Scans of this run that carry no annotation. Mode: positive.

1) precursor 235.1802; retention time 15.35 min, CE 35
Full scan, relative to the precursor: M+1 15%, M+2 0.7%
m/z (Th) & Height \\
86.0660 & 999 \\
87.0530 & 64 \\
166.1274 & 45 \\

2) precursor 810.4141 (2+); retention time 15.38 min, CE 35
m/z (Th) & Height \\
665.8138 & 72 \\
666.5779 & 92 \\
680.1043 & 460 \\
680.8962 & 71 \\
681.5417 & 41 \\
722.4323 & 101 \\
723.1805 & 83 \\
736.6098 & 999 \\
737.5837 & 222 \\
788.0367 & 159 \\
789.0881 & 46 \\
793.1948 & 38 \\
801.8041 & 270 \\
802.4742 & 58 \\
995.4771 & 37 \\
1065.4122 & 70 \\
1066.5420 & 42 \\
1164.4761 & 167 \\
1165.4830 & 111 \\
1166.6007 & 50 \\
1221.5405 & 88 \\
1222.5771 & 41 \\

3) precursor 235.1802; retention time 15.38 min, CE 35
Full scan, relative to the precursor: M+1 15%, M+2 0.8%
m/z (Th) & Height \\
86.0542 & 999 \\
87.0694 & 56 \\
166.1409 & 48 \\

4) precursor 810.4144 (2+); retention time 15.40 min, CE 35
m/z (Th) & Height \\
308.2363 & 27 \\
666.0696 & 129 \\
667.0157 & 35 \\
680.0871 & 523 \\
681.1157 & 81 \\
722.5943 & 138 \\
727.7740 & 47 \\
736.5666 & 999 \\
737.5978 & 171 \\
788.1010 & 132 \\
789.1660 & 28 \\
792.7643 & 33 \\
793.6966 & 64 \\
801.8058 & 118 \\
994.4438 & 43 \\
1065.3530 & 69 \\
1066.3721 & 40 \\
1164.4802 & 182 \\
1165.4463 & 111 \\
1166.4528 & 28 \\
1221.5017 & 85 \\
1222.5566 & 53 \\

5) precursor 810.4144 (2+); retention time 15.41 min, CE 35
m/z (Th) & Height \\
666.0995 & 131 \\
667.0346 & 32 \\
680.0832 & 488 \\
681.1044 & 85 \\
722.6504 & 139 \\
723.6547 & 34 \\
727.9340 & 39 \\
736.5705 & 999 \\
737.5145 & 240 \\
787.8211 & 98 \\
788.5679 & 87 \\
793.6407 & 39 \\
801.4182 & 44 \\
802.0532 & 288 \\
994.4158 & 47 \\
1065.4089 & 70 \\
1066.4048 & 45 \\
1164.4645 & 168 \\
1165.4905 & 119 \\
1166.4431 & 39 \\
1221.5469 & 75 \\
1222.5398 & 44 \\

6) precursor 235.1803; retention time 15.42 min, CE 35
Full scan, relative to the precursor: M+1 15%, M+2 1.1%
m/z (Th) & Height \\
86.0754 & 999 \\
87.0653 & 48 \\
166.0731 & 47 \\

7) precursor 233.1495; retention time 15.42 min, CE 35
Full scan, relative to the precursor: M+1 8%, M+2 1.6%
m/z (Th) & Height \\
74.0168 & 205 \\
132.0876 & 282 \\
169.0836 & 21 \\
187.0966 & 673 \\
215.1141 & 999 \\

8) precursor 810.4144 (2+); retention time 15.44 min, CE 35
m/z (Th) & Height \\
665.9461 & 141 \\
666.6718 & 103 \\
680.0852 & 918 \\
681.0832 & 154 \\
722.4273 & 194 \\
723.1478 & 118 \\
727.7570 & 54 \\
736.3633 & 999 \\
737.1074 & 984 \\
788.0875 & 320 \\
789.0610 & 49 \\
793.1467 & 91 \\
793.9579 & 65 \\
801.7902 & 208 \\
994.4228 & 69 \\
1065.5010 & 158 \\
1066.5120 & 78 \\
1164.5200 & 345 \\
1165.5498 & 214 \\
1166.4971 & 62 \\
1221.4642 & 137 \\
1222.5151 & 94 \\

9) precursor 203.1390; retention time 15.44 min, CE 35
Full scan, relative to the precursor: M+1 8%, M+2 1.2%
m/z (Th) & Height \\
129.9881 & 55 \\
131.1602 & 43 \\
132.1177 & 999 \\
133.0583 & 66 \\
147.0837 & 31 \\
157.0807 & 391 \\
158.0620 & 34 \\
162.9518 & 68 \\
175.0614 & 45 \\
185.0587 & 194 \\
186.1086 & 23 \\

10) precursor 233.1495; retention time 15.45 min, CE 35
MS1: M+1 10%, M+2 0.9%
m/z (Th) & Height \\
74.0283 & 221 \\
86.0364 & 29 \\
132.0737 & 326 \\
133.1079 & 26 \\
169.2044 & 25 \\
174.0998 & 41 \\
187.0810 & 762 \\
188.1835 & 63 \\
190.9952 & 59 \\
215.1361 & 999 \\
216.1172 & 98 \\

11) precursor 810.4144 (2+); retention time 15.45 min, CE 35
m/z (Th) & Height \\
666.1624 & 179 \\
666.9315 & 35 \\
680.1913 & 575 \\
681.0211 & 133 \\
722.7305 & 151 \\
728.1451 & 43 \\
736.6825 & 999 \\
737.4665 & 243 \\
788.2352 & 164 \\
789.1586 & 48 \\
794.0351 & 61 \\
801.8248 & 304 \\
802.4711 & 382 \\
994.3747 & 36 \\
995.4016 & 37 \\
1065.4546 & 71 \\
1066.4574 & 73 \\
1164.4344 & 175 \\
1165.5044 & 187 \\
1166.5817 & 43 \\
1221.6001 & 86 \\
1222.5610 & 90 \\

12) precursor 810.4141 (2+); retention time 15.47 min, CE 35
m/z (Th) & Height \\
308.1725 & 50 \\
665.8576 & 128 \\
666.5573 & 107 \\
679.8235 & 449 \\
680.5657 & 483 \\
722.6288 & 203 \\
727.7100 & 44 \\
736.3721 & 999 \\
737.0633 & 852 \\
737.9476 & 58 \\
788.0794 & 251 \\
789.0662 & 70 \\
793.5471 & 73 \\
801.8634 & 223 \\
994.4456 & 75 \\
1065.3914 & 128 \\
1066.4200 & 72 \\
1164.4690 & 328 \\
1165.4646 & 169 \\
1166.5454 & 59 \\
1221.4717 & 134 \\
1222.4646 & 78 \\

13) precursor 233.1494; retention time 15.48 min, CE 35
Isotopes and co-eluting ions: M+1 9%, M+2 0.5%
m/z (Th) & Height \\
86.0677 & 33 \\
132.0699 & 260 \\
169.1340 & 22 \\
171.1342 & 21 \\
187.1312 & 740 \\
188.1365 & 87 \\
191.0179 & 53 \\
215.0390 & 999 \\
216.0744 & 116 \\

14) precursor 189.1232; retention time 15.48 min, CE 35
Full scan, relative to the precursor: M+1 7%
m/z (Th) & Height \\
132.0656 & 253 \\
143.1417 & 999 \\
171.0232 & 493 \\

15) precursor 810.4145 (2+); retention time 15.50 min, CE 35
m/z (Th) & Height \\
665.8143 & 142 \\
666.6214 & 127 \\
679.8071 & 420 \\
680.5110 & 495 \\
681.5438 & 70 \\
722.3449 & 136 \\
722.9620 & 86 \\
723.5802 & 61 \\
736.3635 & 889 \\
737.1301 & 999 \\
788.0608 & 236 \\
789.0075 & 61 \\
793.5481 & 116 \\
801.7990 & 215 \\
994.4290 & 73 \\
1065.4568 & 124 \\
1066.4402 & 68 \\
1164.4879 & 317 \\
1165.4738 & 216 \\
1166.5012 & 58 \\
1221.5083 & 133 \\
1222.5405 & 87 \\

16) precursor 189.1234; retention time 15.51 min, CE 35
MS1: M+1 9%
m/z (Th) & Height \\
132.0846 & 240 \\
143.1087 & 999 \\
144.1071 & 56 \\
170.9090 & 483 \\
172.0200 & 37 \\

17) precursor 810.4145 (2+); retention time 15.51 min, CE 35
m/z (Th) & Height \\
665.7474 & 39 \\
666.5856 & 106 \\
679.8134 & 152 \\
680.4753 & 511 \\
722.3127 & 34 \\
723.1039 & 141 \\
736.3509 & 232 \\
737.0848 & 999 \\
788.5328 & 218 \\
793.4420 & 28 \\
794.1235 & 40 \\
801.9201 & 206 \\
802.5213 & 432 \\
995.3652 & 35 \\
1065.5300 & 53 \\
1066.4241 & 87 \\
1164.4771 & 116 \\
1165.4958 & 208 \\
1166.5482 & 63 \\
1221.5320 & 54 \\
1222.4929 & 90 \\
1223.5881 & 32 \\

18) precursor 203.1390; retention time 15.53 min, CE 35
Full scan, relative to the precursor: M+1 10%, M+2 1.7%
m/z (Th) & Height \\
86.0726 & 44 \\
89.0670 & 52 \\
107.0012 & 77 \\
130.0903 & 73 \\
131.1748 & 136 \\
132.0709 & 999 \\
132.9934 & 175 \\
147.0297 & 141 \\
157.0312 & 447 \\
158.1004 & 37 \\
162.9367 & 64 \\
174.8849 & 189 \\
180.8663 & 20 \\
185.0729 & 224 \\
186.0768 & 36 \\

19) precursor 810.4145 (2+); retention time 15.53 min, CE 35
m/z (Th) & Height \\
308.2513 & 30 \\
666.0607 & 126 \\
679.8243 & 266 \\
680.5137 & 283 \\
681.4640 & 43 \\
722.6649 & 113 \\
723.4700 & 32 \\
727.6662 & 37 \\
736.5793 & 999 \\
737.4486 & 179 \\
738.2257 & 46 \\
788.0915 & 146 \\
793.1663 & 57 \\
801.7864 & 142 \\
994.4177 & 36 \\
1065.3848 & 89 \\
1066.4376 & 48 \\
1164.4795 & 165 \\
1165.5358 & 140 \\
1166.5308 & 43 \\
1221.4700 & 86 \\
1222.5233 & 47 \\

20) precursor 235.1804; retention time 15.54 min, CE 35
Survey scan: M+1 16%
m/z (Th) & Height \\
86.0375 & 999 \\
87.0455 & 61 \\
166.2018 & 43 \\

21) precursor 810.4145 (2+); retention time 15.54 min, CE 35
m/z (Th) & Height \\
666.1798 & 160 \\
680.2021 & 545 \\
680.9831 & 167 \\
722.8327 & 152 \\
723.5169 & 50 \\
727.9806 & 41 \\
736.7181 & 999 \\
737.5026 & 297 \\
788.2711 & 148 \\
788.9257 & 54 \\
793.6031 & 60 \\
802.2944 & 514 \\
802.9693 & 65 \\
995.3246 & 57 \\
1065.3843 & 54 \\
1066.3849 & 82 \\
1164.4302 & 145 \\
1165.5228 & 215 \\
1166.4075 & 55 \\
1221.5653 & 56 \\
1222.5396 & 105 \\
1223.5425 & 44 \\

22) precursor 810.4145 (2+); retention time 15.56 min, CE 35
m/z (Th) & Height \\
666.0977 & 127 \\
680.0540 & 504 \\
681.0063 & 121 \\
722.3926 & 58 \\
723.1554 & 71 \\
727.6569 & 50 \\
736.6077 & 999 \\
737.7337 & 200 \\
788.0098 & 114 \\
788.6952 & 52 \\
793.5436 & 55 \\
801.8268 & 287 \\
802.6620 & 47 \\
994.3466 & 39 \\
995.5327 & 25 \\
1065.4448 & 73 \\
1066.5312 & 49 \\
1164.4568 & 202 \\
1165.5000 & 117 \\
1166.5442 & 50 \\
1221.5173 & 95 \\
1222.5399 & 43 \\

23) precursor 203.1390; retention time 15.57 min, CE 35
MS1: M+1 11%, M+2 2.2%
m/z (Th) & Height \\
79.0449 & 36 \\
88.9773 & 114 \\
107.0640 & 166 \\
126.1488 & 22 \\
130.0058 & 197 \\
131.0157 & 245 \\
132.0751 & 999 \\
133.0189 & 304 \\
146.9967 & 321 \\
156.9970 & 530 \\
158.0866 & 71 \\
162.9765 & 207 \\
168.1301 & 20 \\
174.8948 & 374 \\
176.0486 & 21 \\
181.0278 & 63 \\
184.0335 & 90 \\
185.0599 & 265 \\
186.0943 & 51 \\

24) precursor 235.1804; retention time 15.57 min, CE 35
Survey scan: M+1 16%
m/z (Th) & Height \\
86.0757 & 999 \\
87.1025 & 510 \\
151.0810 & 59 \\
166.0626 & 467 \\
218.1743 & 23 \\
221.0112 & 23 \\

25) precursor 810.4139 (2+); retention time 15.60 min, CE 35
m/z (Th) & Height \\
666.1000 & 202 \\
667.0661 & 57 \\
680.0728 & 832 \\
681.0165 & 178 \\
722.6428 & 215 \\
727.7188 & 58 \\
736.3581 & 999 \\
737.1539 & 985 \\
788.1096 & 228 \\
789.1533 & 66 \\
793.1190 & 73 \\
793.9741 & 59 \\
801.3607 & 57 \\
801.9747 & 452 \\
994.4193 & 73 \\
1065.4523 & 149 \\
1066.4613 & 74 \\
1164.4905 & 345 \\
1165.5276 & 179 \\
1166.5055 & 61 \\
1221.5314 & 123 \\
1222.5419 & 92 \\

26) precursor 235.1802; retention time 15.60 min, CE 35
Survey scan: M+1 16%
m/z (Th) & Height \\
86.0688 & 999 \\
166.0153 & 59 \\

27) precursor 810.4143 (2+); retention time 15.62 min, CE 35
m/z (Th) & Height \\
456.2285 & 26 \\
666.1281 & 116 \\
667.0308 & 31 \\
680.0352 & 505 \\
681.0579 & 103 \\
722.6468 & 128 \\
728.0888 & 41 \\
736.6016 & 999 \\
737.5270 & 213 \\
787.8337 & 91 \\
788.5441 & 89 \\
793.2789 & 51 \\
801.3231 & 36 \\
801.9461 & 117 \\
994.4127 & 40 \\
1065.4232 & 84 \\
1066.4995 & 43 \\
1164.3755 & 181 \\
1165.4523 & 115 \\
1166.5200 & 37 \\
1221.5176 & 70 \\
1222.5966 & 49 \\

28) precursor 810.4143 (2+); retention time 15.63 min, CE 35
m/z (Th) & Height \\
456.1459 & 21 \\
666.1374 & 114 \\
667.0602 & 24 \\
680.0859 & 458 \\
681.0253 & 98 \\
722.6806 & 123 \\
723.7017 & 24 \\
727.6201 & 25 \\
736.6219 & 999 \\
737.5725 & 183 \\
788.1226 & 138 \\
789.1987 & 34 \\
793.6348 & 60 \\
801.9406 & 298 \\
994.3992 & 44 \\
1065.4607 & 79 \\
1066.4606 & 44 \\
1164.4000 & 149 \\
1165.4741 & 119 \\
1166.5721 & 32 \\
1221.5026 & 76 \\
1222.5824 & 45 \\

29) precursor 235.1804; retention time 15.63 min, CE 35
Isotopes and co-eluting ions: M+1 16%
m/z (Th) & Height \\
86.0547 & 999 \\
87.0877 & 62 \\
166.0655 & 48 \\

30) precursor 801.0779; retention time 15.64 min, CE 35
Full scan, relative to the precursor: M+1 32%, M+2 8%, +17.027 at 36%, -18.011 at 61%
m/z (Th) & Height \\
231.2045 & 52 \\
235.0190 & 40 \\
247.1377 & 42 \\
256.8910 & 35 \\
259.0172 & 109 \\
273.1696 & 83 \\
275.1145 & 46 \\
277.0894 & 605 \\
301.0750 & 52 \\
303.0968 & 626 \\
318.9694 & 108 \\
321.0617 & 92 \\
336.9627 & 449 \\
354.8040 & 30 \\
444.9864 & 247 \\
463.0767 & 480 \\
481.0685 & 228 \\
764.6351 & 73 \\
782.8986 & 999 \\
783.7749 & 31 \\
784.6465 & 39 \\
786.2375 & 37 \\

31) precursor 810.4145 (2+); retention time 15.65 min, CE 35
m/z (Th) & Height \\
666.1177 & 199 \\
667.1102 & 54 \\
680.0444 & 824 \\
681.0551 & 187 \\
722.5841 & 248 \\
723.3908 & 77 \\
727.6901 & 61 \\
736.3408 & 989 \\
737.1132 & 999 \\
788.0668 & 283 \\
789.1915 & 51 \\
792.6559 & 43 \\
793.4360 & 81 \\
801.9637 & 243 \\
994.4312 & 79 \\
1065.4626 & 129 \\
1066.4027 & 63 \\
1164.4595 & 288 \\
1165.5310 & 173 \\
1166.5193 & 52 \\
1221.5118 & 135 \\
1222.5398 & 96 \\

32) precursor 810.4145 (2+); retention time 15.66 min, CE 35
m/z (Th) & Height \\
665.8409 & 140 \\
666.4638 & 78 \\
679.8465 & 537 \\
680.5650 & 520 \\
722.5553 & 194 \\
723.5049 & 72 \\
727.7568 & 67 \\
736.3602 & 964 \\
737.0619 & 999 \\
738.0670 & 72 \\
788.0603 & 251 \\
789.0800 & 76 \\
793.2574 & 111 \\
801.7930 & 415 \\
802.5506 & 94 \\
994.3647 & 68 \\
1065.4810 & 126 \\
1066.4606 & 61 \\
1164.4597 & 329 \\
1165.4917 & 186 \\
1221.4697 & 129 \\
1222.5361 & 95 \\

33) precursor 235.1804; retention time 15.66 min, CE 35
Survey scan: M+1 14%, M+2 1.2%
m/z (Th) & Height \\
86.0230 & 999 \\
87.0502 & 68 \\
166.1398 & 48 \\

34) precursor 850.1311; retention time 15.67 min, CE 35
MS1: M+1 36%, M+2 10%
m/z (Th) & Height \\
303.2323 & 47 \\
321.0685 & 34 \\
445.0402 & 33 \\
463.1037 & 223 \\
480.9868 & 328 \\
499.0449 & 104 \\
764.2518 & 34 \\
782.2673 & 76 \\
782.9207 & 999 \\
800.3393 & 166 \\
801.0601 & 159 \\
808.9078 & 95 \\
814.1094 & 83 \\
814.8395 & 54 \\
817.5153 & 220 \\
818.1336 & 113 \\

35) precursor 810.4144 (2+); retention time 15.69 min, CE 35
m/z (Th) & Height \\
665.7862 & 108 \\
666.5269 & 118 \\
680.1008 & 843 \\
681.1335 & 140 \\
722.3577 & 100 \\
723.1612 & 117 \\
728.0690 & 86 \\
736.3841 & 999 \\
737.0408 & 773 \\
738.0091 & 80 \\
787.8453 & 160 \\
788.6078 & 139 \\
793.0991 & 62 \\
801.7190 & 198 \\
994.3052 & 66 \\
1065.4366 & 110 \\
1066.5145 & 99 \\
1164.4434 & 300 \\
1165.5039 & 156 \\
1166.5265 & 68 \\
1221.5051 & 112 \\
1222.5458 & 102 \\

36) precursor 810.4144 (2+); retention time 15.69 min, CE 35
m/z (Th) & Height \\
665.7880 & 105 \\
666.5187 & 112 \\
679.8106 & 382 \\
680.5257 & 481 \\
681.6070 & 54 \\
722.3047 & 129 \\
723.0052 & 66 \\
723.6082 & 58 \\
736.3041 & 862 \\
737.0330 & 999 \\
738.0405 & 99 \\
788.1050 & 240 \\
789.1791 & 60 \\
793.6865 & 128 \\
801.8006 & 394 \\
802.4147 & 124 \\
994.4250 & 58 \\
1065.4908 & 114 \\
1164.5081 & 309 \\
1165.5879 & 198 \\
1221.4984 & 106 \\
1222.5208 & 74 \\

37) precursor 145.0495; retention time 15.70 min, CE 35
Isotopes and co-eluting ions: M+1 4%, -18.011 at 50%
m/z (Th) & Height \\
74.9892 & 112 \\
85.0396 & 27 \\
99.0154 & 298 \\
104.0222 & 51 \\
117.0013 & 36 \\
126.9760 & 999 \\

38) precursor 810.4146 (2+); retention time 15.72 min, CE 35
m/z (Th) & Height \\
308.2092 & 51 \\
665.8047 & 125 \\
666.6088 & 135 \\
679.8362 & 494 \\
680.5623 & 446 \\
722.5740 & 259 \\
723.5582 & 61 \\
727.7162 & 64 \\
736.3533 & 999 \\
737.1171 & 946 \\
788.1223 & 263 \\
789.0908 & 67 \\
793.5613 & 119 \\
801.8485 & 237 \\
994.3635 & 77 \\
1065.4363 & 136 \\
1066.4257 & 69 \\
1164.4641 & 312 \\
1165.5051 & 207 \\
1166.4803 & 59 \\
1221.5042 & 123 \\
1222.5439 & 82 \\

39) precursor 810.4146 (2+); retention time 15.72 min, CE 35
m/z (Th) & Height \\
308.2471 & 31 \\
665.8725 & 58 \\
666.5825 & 75 \\
679.8760 & 280 \\
680.5145 & 238 \\
681.3871 & 33 \\
722.5998 & 132 \\
736.6132 & 999 \\
737.5952 & 158 \\
787.8241 & 98 \\
788.5880 & 87 \\
793.0875 & 34 \\
794.1184 & 42 \\
801.8242 & 279 \\
802.5636 & 39 \\
994.3840 & 43 \\
1065.4547 & 83 \\
1066.4250 & 48 \\
1164.4934 & 171 \\
1165.5588 & 112 \\
1221.4622 & 66 \\
1222.5823 & 44 \\

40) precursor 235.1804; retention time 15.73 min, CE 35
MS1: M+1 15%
m/z (Th) & Height \\
86.0390 & 999 \\
87.0676 & 53 \\
166.1152 & 46 \\

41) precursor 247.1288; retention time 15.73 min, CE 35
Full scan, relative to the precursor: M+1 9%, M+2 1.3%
m/z (Th) & Height \\
132.0842 & 91 \\
183.0553 & 94 \\
187.1783 & 55 \\
201.0949 & 479 \\
210.8658 & 211 \\
212.1305 & 133 \\
229.0535 & 999 \\
230.0862 & 28 \\

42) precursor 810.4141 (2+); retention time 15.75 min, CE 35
m/z (Th) & Height \\
308.1268 & 30 \\
666.2437 & 134 \\
680.0669 & 438 \\
681.0900 & 104 \\
722.6533 & 110 \\
728.2725 & 27 \\
736.6027 & 999 \\
737.4744 & 124 \\
738.1625 & 57 \\
787.8486 & 102 \\
788.5605 & 85 \\
793.6590 & 62 \\
801.9408 & 318 \\
994.4918 & 38 \\
995.4566 & 25 \\
1065.4099 & 74 \\
1066.5281 & 40 \\
1164.4385 & 196 \\
1165.5116 & 125 \\
1166.5652 & 39 \\
1221.5085 & 71 \\
1222.4966 & 46 \\

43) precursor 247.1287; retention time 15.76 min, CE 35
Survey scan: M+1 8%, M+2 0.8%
m/z (Th) & Height \\
86.1111 & 23 \\
132.1150 & 175 \\
183.0063 & 144 \\
187.0698 & 86 \\
201.0710 & 679 \\
202.2216 & 52 \\
204.8576 & 23 \\
210.8434 & 277 \\
212.0733 & 210 \\
229.0673 & 999 \\
230.0347 & 113 \\

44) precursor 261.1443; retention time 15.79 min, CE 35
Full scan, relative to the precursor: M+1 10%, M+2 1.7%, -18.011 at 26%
m/z (Th) & Height \\
243.0941 & 999 \\

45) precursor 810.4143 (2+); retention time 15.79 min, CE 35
m/z (Th) & Height \\
665.8677 & 72 \\
666.7346 & 78 \\
680.1248 & 461 \\
681.0847 & 85 \\
722.6252 & 143 \\
723.6541 & 46 \\
728.0060 & 35 \\
736.5944 & 999 \\
737.5634 & 196 \\
788.1790 & 164 \\
793.3906 & 31 \\
794.0967 & 35 \\
801.4126 & 41 \\
802.0261 & 278 \\
994.4193 & 40 \\
1065.3711 & 78 \\
1066.3827 & 47 \\
1164.4702 & 172 \\
1165.4707 & 116 \\
1166.4948 & 36 \\
1221.5416 & 60 \\
1222.4963 & 42 \\

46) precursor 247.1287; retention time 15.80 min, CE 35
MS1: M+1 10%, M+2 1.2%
m/z (Th) & Height \\
132.1536 & 83 \\
135.1807 & 24 \\
182.9948 & 76 \\
187.0009 & 50 \\
201.1223 & 484 \\
210.9144 & 212 \\
212.1622 & 115 \\
229.0387 & 999 \\
230.0858 & 39 \\

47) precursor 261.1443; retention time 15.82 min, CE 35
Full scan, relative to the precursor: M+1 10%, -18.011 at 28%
m/z (Th) & Height \\
151.0872 & 22 \\
243.1166 & 999 \\

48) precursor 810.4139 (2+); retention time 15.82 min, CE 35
m/z (Th) & Height \\
456.2521 & 48 \\
666.0738 & 178 \\
679.7804 & 428 \\
680.5250 & 498 \\
681.4834 & 56 \\
722.6323 & 229 \\
723.6064 & 57 \\
736.3486 & 970 \\
737.1642 & 999 \\
788.0714 & 254 \\
789.0684 & 72 \\
793.5470 & 75 \\
801.8115 & 432 \\
802.5673 & 97 \\
994.3832 & 65 \\
1065.4474 & 115 \\
1066.4583 & 78 \\
1164.4681 & 332 \\
1165.4406 & 195 \\
1166.5005 & 77 \\
1221.5726 & 92 \\
1222.5593 & 68 \\

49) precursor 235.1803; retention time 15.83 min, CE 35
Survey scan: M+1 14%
m/z (Th) & Height \\
86.0560 & 999 \\
87.0725 & 556 \\
151.1351 & 55 \\
166.0707 & 452 \\

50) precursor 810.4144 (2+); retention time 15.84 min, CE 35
m/z (Th) & Height \\
666.0677 & 222 \\
667.0535 & 52 \\
679.7524 & 522 \\
680.6531 & 548 \\
722.6873 & 244 \\
727.6926 & 76 \\
736.3782 & 999 \\
737.0373 & 845 \\
737.9417 & 79 \\
788.1150 & 297 \\
789.0198 & 56 \\
793.5569 & 86 \\
801.4537 & 68 \\
802.0601 & 158 \\
994.4487 & 65 \\
1065.4818 & 117 \\
1066.3831 & 65 \\
1164.4744 & 273 \\
1165.4622 & 179 \\
1166.5171 & 70 \\
1221.4919 & 144 \\
1222.5464 & 89 \\

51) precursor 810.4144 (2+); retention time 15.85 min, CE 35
m/z (Th) & Height \\
308.2126 & 60 \\
666.0812 & 201 \\
667.0877 & 76 \\
679.8550 & 410 \\
680.4693 & 507 \\
681.4448 & 77 \\
722.6024 & 178 \\
723.5516 & 75 \\
736.3760 & 848 \\
737.0560 & 999 \\
737.9965 & 71 \\
788.0909 & 244 \\
789.0237 & 85 \\
793.0911 & 98 \\
801.7922 & 396 \\
802.6036 & 115 \\
1065.4747 & 117 \\
1164.4601 & 320 \\
1165.5339 & 202 \\
1166.4951 & 62 \\
1221.5385 & 126 \\
1222.5833 & 67 \\

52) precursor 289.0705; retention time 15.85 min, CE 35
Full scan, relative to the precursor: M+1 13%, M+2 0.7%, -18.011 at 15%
m/z (Th) & Height \\
111.1096 & 24 \\
123.0600 & 166 \\
127.0474 & 287 \\
135.0331 & 710 \\
136.0505 & 22 \\
139.0247 & 505 \\
151.0342 & 510 \\
162.8974 & 472 \\
171.2217 & 27 \\
179.1029 & 151 \\
243.0740 & 26 \\
247.0756 & 34 \\
259.0999 & 129 \\
261.0258 & 839 \\
262.1401 & 69 \\
271.0709 & 999 \\
272.0538 & 39 \\
279.3219 & 23 \\

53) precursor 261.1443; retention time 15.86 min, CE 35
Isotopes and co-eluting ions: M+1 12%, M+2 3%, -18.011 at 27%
m/z (Th) & Height \\
151.0061 & 202 \\
225.1071 & 29 \\
243.0925 & 999 \\

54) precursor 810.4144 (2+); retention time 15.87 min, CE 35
m/z (Th) & Height \\
665.9325 & 103 \\
666.5914 & 63 \\
680.0745 & 514 \\
681.0287 & 98 \\
722.3705 & 60 \\
723.0628 & 95 \\
727.7081 & 35 \\
736.5892 & 999 \\
737.5628 & 213 \\
787.8292 & 99 \\
788.5526 & 95 \\
793.1032 & 53 \\
801.5256 & 68 \\
802.1348 & 88 \\
994.3704 & 34 \\
1065.4640 & 85 \\
1066.5157 & 52 \\
1164.4908 & 198 \\
1165.5049 & 111 \\
1166.5039 & 39 \\
1221.4860 & 71 \\
1222.5430 & 52 \\

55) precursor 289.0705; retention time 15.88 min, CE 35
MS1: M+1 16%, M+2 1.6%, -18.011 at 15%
m/z (Th) & Height \\
111.0407 & 35 \\
123.0867 & 154 \\
127.1426 & 294 \\
135.0649 & 733 \\
136.1625 & 25 \\
139.0410 & 519 \\
151.0531 & 526 \\
162.9219 & 453 \\
170.1095 & 30 \\
171.1909 & 32 \\
179.0966 & 151 \\
243.1875 & 26 \\
246.9839 & 38 \\
253.1387 & 21 \\
259.0964 & 133 \\
261.0934 & 872 \\
262.2314 & 51 \\
271.0419 & 999 \\
271.9846 & 45 \\

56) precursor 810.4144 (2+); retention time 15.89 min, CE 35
m/z (Th) & Height \\
666.1330 & 170 \\
680.0457 & 690 \\
681.1049 & 181 \\
722.6584 & 179 \\
723.5602 & 46 \\
728.0594 & 56 \\
736.4104 & 999 \\
737.2221 & 958 \\
787.8079 & 125 \\
788.4143 & 130 \\
793.2276 & 88 \\
794.1788 & 47 \\
801.8224 & 351 \\
802.5174 & 108 \\
994.3555 & 53 \\
1065.4583 & 119 \\
1066.4807 & 67 \\
1164.4558 & 293 \\
1165.5422 & 193 \\
1166.5688 & 71 \\
1221.4661 & 120 \\
1222.5352 & 95 \\

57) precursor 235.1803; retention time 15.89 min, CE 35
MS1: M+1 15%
m/z (Th) & Height \\
86.0711 & 999 \\
87.0286 & 519 \\
151.0635 & 47 \\
166.1071 & 441 \\
219.0877 & 23 \\

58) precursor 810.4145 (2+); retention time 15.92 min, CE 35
m/z (Th) & Height \\
308.2611 & 32 \\
665.7795 & 53 \\
666.6555 & 41 \\
679.8705 & 272 \\
680.5547 & 256 \\
722.5776 & 107 \\
727.6848 & 37 \\
736.6366 & 999 \\
737.5184 & 235 \\
787.9597 & 84 \\
788.6043 & 98 \\
793.1570 & 70 \\
801.7831 & 236 \\
802.4689 & 83 \\
994.3395 & 39 \\
1065.3909 & 63 \\
1066.4348 & 46 \\
1164.4070 & 155 \\
1165.5463 & 134 \\
1166.6161 & 30 \\
1221.4832 & 76 \\
1222.5103 & 39 \\

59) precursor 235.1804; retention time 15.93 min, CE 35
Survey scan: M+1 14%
m/z (Th) & Height \\
86.0653 & 999 \\
87.0936 & 553 \\
151.0414 & 59 \\
166.0333 & 510 \\
218.0582 & 31 \\
219.1413 & 61 \\

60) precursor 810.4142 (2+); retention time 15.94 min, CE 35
m/z (Th) & Height \\
666.0178 & 119 \\
666.9427 & 32 \\
680.0698 & 462 \\
680.8978 & 69 \\
681.5051 & 32 \\
722.6828 & 124 \\
723.6262 & 35 \\
727.6990 & 44 \\
736.5904 & 999 \\
737.4605 & 185 \\
787.9072 & 105 \\
788.6036 & 72 \\
793.1180 & 52 \\
793.9609 & 52 \\
801.7258 & 113 \\
1065.4241 & 76 \\
1066.4956 & 46 \\
1164.4972 & 219 \\
1165.5565 & 121 \\
1166.6000 & 33 \\
1221.5164 & 76 \\
1222.5044 & 58 \\

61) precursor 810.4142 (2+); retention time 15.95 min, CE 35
m/z (Th) & Height \\
665.8543 & 115 \\
666.5699 & 91 \\
680.0861 & 690 \\
681.0953 & 166 \\
722.4053 & 125 \\
723.1548 & 104 \\
728.1095 & 73 \\
736.3141 & 736 \\
737.0212 & 999 \\
737.9869 & 92 \\
787.8458 & 148 \\
788.6366 & 121 \\
793.1556 & 91 \\
794.1888 & 67 \\
801.7969 & 400 \\
802.5185 & 102 \\
1065.5276 & 130 \\
1066.5685 & 68 \\
1164.4565 & 270 \\
1165.5054 & 177 \\
1221.4843 & 115 \\
1222.5347 & 79 \\

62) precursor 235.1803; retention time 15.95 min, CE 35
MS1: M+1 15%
m/z (Th) & Height \\
86.0506 & 999 \\
87.0602 & 51 \\
166.1450 & 44 \\
218.1445 & 51 \\

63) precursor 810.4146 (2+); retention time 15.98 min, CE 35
m/z (Th) & Height \\
666.1291 & 134 \\
667.0643 & 31 \\
680.0585 & 495 \\
681.0056 & 104 \\
722.6485 & 129 \\
723.6303 & 32 \\
728.1138 & 31 \\
736.5870 & 999 \\
737.5569 & 235 \\
787.8448 & 87 \\
788.5504 & 100 \\
793.1762 & 60 \\
794.0663 & 35 \\
801.4659 & 84 \\
802.1087 & 247 \\
994.4824 & 42 \\
1065.4728 & 72 \\
1066.4805 & 48 \\
1164.4291 & 181 \\
1165.5327 & 111 \\
1221.5156 & 77 \\
1222.5083 & 70 \\

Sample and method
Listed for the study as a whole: Jatropha curcas, blank sample
MS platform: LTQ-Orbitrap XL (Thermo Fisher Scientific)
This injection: tissue: fruit; isolate: KDRI2022_SE15_JC0002; organism: Jatropha curcas; dev stage: stage 2
Dataset: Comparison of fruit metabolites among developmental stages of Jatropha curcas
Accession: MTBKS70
